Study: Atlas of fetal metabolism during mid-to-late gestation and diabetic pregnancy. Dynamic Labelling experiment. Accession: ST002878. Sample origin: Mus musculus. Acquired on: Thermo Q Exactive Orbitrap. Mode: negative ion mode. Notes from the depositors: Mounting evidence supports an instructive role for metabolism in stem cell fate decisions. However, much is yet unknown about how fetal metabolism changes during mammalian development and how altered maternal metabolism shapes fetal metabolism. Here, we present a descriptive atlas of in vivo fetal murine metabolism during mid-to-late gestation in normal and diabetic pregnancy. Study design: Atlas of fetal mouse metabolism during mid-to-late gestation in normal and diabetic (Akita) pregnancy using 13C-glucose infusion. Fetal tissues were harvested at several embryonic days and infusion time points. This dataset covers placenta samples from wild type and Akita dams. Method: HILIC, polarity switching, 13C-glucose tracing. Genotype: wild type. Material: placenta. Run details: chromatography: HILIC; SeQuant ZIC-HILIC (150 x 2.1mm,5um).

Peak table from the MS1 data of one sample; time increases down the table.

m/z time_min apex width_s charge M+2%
272.8825 12.57 2.7e5 67 - -
195.9046 12.57 2.3e5 70 1 -
364.0252 12.57 2.1e5 13 - -
116.9271 12.68 1.1e6 108 - -
187.1188 12.68 1.0e6 16 1 -
232.9236 12.96 5.6e5 189 - -
172.9566 13.41 2.3e6 189 - -
166.0530 13.41 1.9e6 288 - -
173.9561 13.41 2.2e5 182 1 4
94.9792 13.47 2.4e6 108 - -
328.9240 13.59 2.7e5 130 - -
94.9792 14.35 2.4e6 78 - -
416.8401 15.02 2.2e5 43 - -
100.9842 15.29 1.9e6 29 - -
612.7941 15.46 1.2e6 27 1 3
824.7225 15.46 9.6e5 27 1 4
718.7583 15.46 7.2e5 24 1 -
665.7764 15.46 4.8e5 24 1 -
685.7723 15.46 4.2e5 24 1 -
579.8084 15.46 3.8e5 27 - -
791.7366 15.46 2.6e5 24 1 -
897.7006 15.46 2.3e5 24 1 -
844.7184 15.46 2.2e5 24 1 -
162.9587 15.51 1.6e7 17 1 1
228.9308 15.51 1.6e7 17 1 1
122.9661 15.51 1.3e7 17 1 1
188.9380 15.51 8.8e6 17 1 1
140.9766 15.51 5.8e6 21 1 1
334.8951 15.51 5.5e6 17 1 2
400.8664 15.51 4.8e6 27 1 2
294.9025 15.51 4.6e6 17 1 2
206.9487 15.51 3.6e6 17 1 -
277.9237 15.51 2.0e6 17 1 -
268.9235 15.51 2.0e6 17 1 1
171.9590 15.51 1.8e6 17 1 -
312.9132 15.51 1.7e6 17 1 2
440.8588 15.51 1.6e6 30 1 3
184.9666 15.51 1.4e6 21 1 -
166.9559 15.51 1.3e6 17 - -
237.9311 15.51 1.2e6 17 1 -
96.9868 15.51 9.7e5 17 - -
343.8951 15.51 8.9e5 17 - -
367.8806 15.51 8.6e5 30 - -
347.8844 15.51 8.6e5 30 1 -
506.8300 15.51 7.7e5 30 1 3
145.9820 15.51 7.7e5 17 - -
930.6864 15.51 6.7e5 27 1 -
80.0103 15.51 6.3e5 21 - -
632.7904 15.51 5.1e5 24 1 -
546.8226 15.51 4.9e5 30 1 -
559.8121 15.51 4.7e5 27 1 -
738.7546 15.51 3.7e5 24 1 -
771.7403 15.51 2.9e5 24 1 -
286.9241 15.51 2.7e5 17 - -
180.9593 15.51 2.5e5 17 - -
877.7043 15.51 2.4e5 24 1 -
246.9414 15.51 2.1e5 14 - -
449.8590 15.51 2.1e5 30 - -
144.9740 15.57 5.1e5 37 - -
212.9568 15.63 2.5e5 17 - -
146.9848 15.63 2.3e5 17 - -
416.8404 15.69 5.3e5 14 - -
350.8687 15.69 4.4e5 14 - -
408.8532 15.69 2.9e5 10 - -
204.9120 15.74 1.4e6 14 - -
244.9047 15.74 7.8e5 14 - -
310.8766 15.74 5.7e5 10 - -
326.8503 15.74 4.2e5 10 - -
178.9326 15.74 3.0e5 14 - -
94.9792 15.80 2.3e6 49 - -
260.8788 15.80 5.9e5 14 - -
342.8240 15.80 5.1e5 10 - -
156.9506 15.80 4.2e5 28 - -
398.7903 15.80 3.3e5 14 - -
200.9406 15.80 2.2e5 28 - -
95.9843 15.86 2.4e6 10 - -
138.9400 15.86 1.3e6 28 - -
182.9300 15.86 3.7e5 28 - -
220.8861 15.92 3.7e6 24 1 13
276.8527 15.92 1.2e6 24 1 19
358.7980 15.92 9.4e5 28 1 27
414.7644 15.92 5.0e5 28 1 36
496.7096 15.92 3.6e5 28 - -
119.0001 15.92 2.4e5 21 - -
285.8530 15.92 2.2e5 24 - -
236.8601 15.97 2.1e7 17 1 21
116.9581 15.97 1.6e7 21 1 7
160.9480 15.97 5.4e6 24 1 6
198.9040 15.97 4.6e6 17 1 14
154.9140 15.97 4.5e6 17 1 13
139.9740 15.97 4.3e6 21 - -
292.8267 15.97 4.2e6 14 1 27
72.9683 15.97 3.2e6 21 - -
374.7718 15.97 2.5e6 14 1 35
336.8163 15.97 1.2e6 14 1 27
430.7380 15.97 1.1e6 17 1 43
216.9146 15.97 9.4e5 21 - -
301.8269 15.97 8.5e5 14 1 28
512.6833 15.97 7.7e5 17 1 53
172.9246 15.97 5.9e5 21 - -
